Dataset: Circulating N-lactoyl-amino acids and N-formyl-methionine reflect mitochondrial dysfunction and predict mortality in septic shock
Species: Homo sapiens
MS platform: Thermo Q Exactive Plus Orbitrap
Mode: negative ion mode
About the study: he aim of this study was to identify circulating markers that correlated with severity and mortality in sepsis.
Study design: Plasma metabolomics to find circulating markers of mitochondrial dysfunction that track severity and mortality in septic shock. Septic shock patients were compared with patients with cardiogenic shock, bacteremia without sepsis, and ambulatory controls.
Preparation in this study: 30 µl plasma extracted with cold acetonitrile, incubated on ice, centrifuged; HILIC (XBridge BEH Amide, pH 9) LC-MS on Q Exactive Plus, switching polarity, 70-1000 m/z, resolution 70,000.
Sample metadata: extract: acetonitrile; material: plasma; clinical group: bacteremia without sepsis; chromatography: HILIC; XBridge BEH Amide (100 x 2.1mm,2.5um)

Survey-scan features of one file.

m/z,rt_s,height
427.161,247,4.0e5
71.014,247,3.9e5
195.066,247,3.7e5
356.070,247,3.6e5
335.115,247,3.6e5
221.012,247,3.5e5
424.151,247,2.6e5
273.986,247,2.6e5
288.986,247,2.6e5
147.030,247,1.9e5
270.975,247,1.7e5
149.993,247,1.7e5
282.099,247,1.2e5
279.989,247,9.1e4
300.068,247,7.8e4
246.075,248,6.1e5
115.020,248,4.7e5
147.066,248,3.1e5
390.144,248,2.5e5
148.049,248,2.3e5
226.057,248,1.8e5
217.030,248,1.8e5
117.034,248,1.8e5
114.024,248,1.8e5
144.045,248,1.4e5
334.043,248,1.3e5
351.133,248,1.3e5
327.129,248,1.3e5
126.017,248,1.1e5
322.994,248,9.8e4
286.067,248,9.7e4
171.103,248,8.4e4
229.069,249,6.5e5
103.046,249,5.8e5
103.075,249,5.8e5
89.052,249,3.4e5
117.056,249,3.2e5
89.015,249,3.1e5
275.095,249,2.7e5
202.068,249,2.4e5
103.054,249,2.3e5
209.067,249,2.1e5
115.076,249,2.0e5
391.028,249,1.5e5
164.002,249,1.5e5
304.033,249,1.4e5
209.094,249,1.4e5
146.061,249,1.4e5
265.036,249,1.3e5
138.037,249,9.4e4
265.075,249,7.5e4
160.040,249,7.3e4
103.052,250,3.0e5
245.064,250,2.4e5
221.020,250,9.2e4
279.095,252,1.9e5
126.905,252,8.5e4
168.028,252,5.0e4
132.027,253,1.3e5
177.034,253,1.1e5
280.070,253,7.1e4
249.061,253,7.0e4
140.913,253,4.5e4
294.156,254,3.7e5
131.084,254,3.3e5
129.019,254,2.4e5
146.966,254,2.1e5
221.006,254,1.8e5
74.962,254,1.2e5
273.075,254,9.8e4
196.008,254,7.9e4
280.097,254,6.8e4
245.111,254,6.2e4
317.148,254,5.6e4
267.091,254,5.4e4
125.022,254,4.7e4
327.067,254,4.7e4
246.005,254,4.6e4
140.035,254,4.1e4
188.046,255,5.3e5
208.935,255,5.2e5
223.097,255,4.1e5
158.082,255,3.4e5
118.969,255,1.7e5
252.083,255,1.7e5
115.921,255,1.1e5
99.009,255,1.1e5
294.093,255,1.1e5
186.077,255,8.8e4
281.249,255,8.5e4
256.117,255,7.8e4
270.049,255,7.2e4
226.075,255,6.8e4
118.952,255,6.6e4
156.001,255,5.5e4
228.038,255,5.4e4
135.895,255,4.5e4
378.242,255,4.0e4
279.233,255,3.8e4
123.020,255,3.3e4
173.057,255,3.3e4
116.972,256,4.9e5
194.906,256,3.1e5
170.080,256,2.1e5
283.164,256,1.7e5
143.046,256,1.5e5
250.981,256,8.1e4
195.075,256,5.8e4
119.045,256,5.1e4
371.104,256,4.8e4
334.086,256,4.1e4
141.022,256,4.0e4
91.051,257,5.5e5
541.265,257,2.1e5
233.078,257,1.7e5
296.073,257,7.2e4
126.031,257,6.0e4
102.038,257,5.2e4
157.050,257,4.9e4
99.957,257,3.9e4
153.030,259,3.4e5
301.021,259,2.7e5
306.058,259,1.2e5
328.040,259,1.1e5
303.018,259,9.7e4
156.965,259,9.2e4
103.015,259,4.7e4
265.044,260,2.5e5
294.113,260,1.3e5
325.065,260,1.3e5
109.041,260,9.7e4
327.024,260,8.4e4
347.047,260,6.3e4
589.232,260,5.6e4
407.069,260,5.5e4
271.155,260,4.7e4
327.044,260,3.6e4
158.962,260,2.6e4
160.911,260,2.5e4
157.994,260,2.3e4
124.002,261,3.4e5
95.025,261,1.2e5
427.085,261,1.1e5
449.067,261,7.7e4
309.668,261,6.5e4
298.933,261,5.3e4
300.930,261,4.0e4
350.994,261,3.2e4
527.213,261,2.5e4
366.942,261,2.2e4
218.103,262,6.8e5
139.026,262,3.5e5
240.975,262,3.0e5
389.021,262,2.9e5
184.013,262,2.3e5
96.021,262,2.3e5
97.005,262,2.2e5
204.998,262,1.9e5
265.019,262,1.5e5
242.972,262,1.2e5
446.980,262,7.7e4
268.990,262,7.3e4
322.978,262,6.9e4
267.993,262,6.8e4
367.039,262,6.6e4
369.004,262,6.1e4
161.008,262,6.0e4
122.000,262,5.9e4
300.952,262,5.5e4
226.980,262,4.6e4
308.983,262,4.5e4
471.024,262,4.5e4
243.995,262,4.1e4
186.987,262,4.1e4
287.001,262,3.9e4
390.986,262,3.8e4
90.992,262,3.7e4
106.986,262,3.3e4
197.969,262,3.2e4
451.007,262,3.0e4
161.992,262,2.5e4
253.217,262,2.0e4
613.359,264,3.0e5
146.046,264,2.0e5
244.094,264,1.9e5
154.062,264,1.1e5
347.022,264,7.6e4
167.932,264,7.6e4
220.063,264,6.3e4
304.016,264,4.3e4
429.025,264,4.2e4
222.013,264,3.7e4
426.962,264,3.7e4
217.052,264,3.2e4
166.002,264,2.7e4
243.011,264,2.3e4
149.045,265,6.7e5
103.004,265,6.3e5
147.066,265,7.5e4
118.041,265,6.9e4
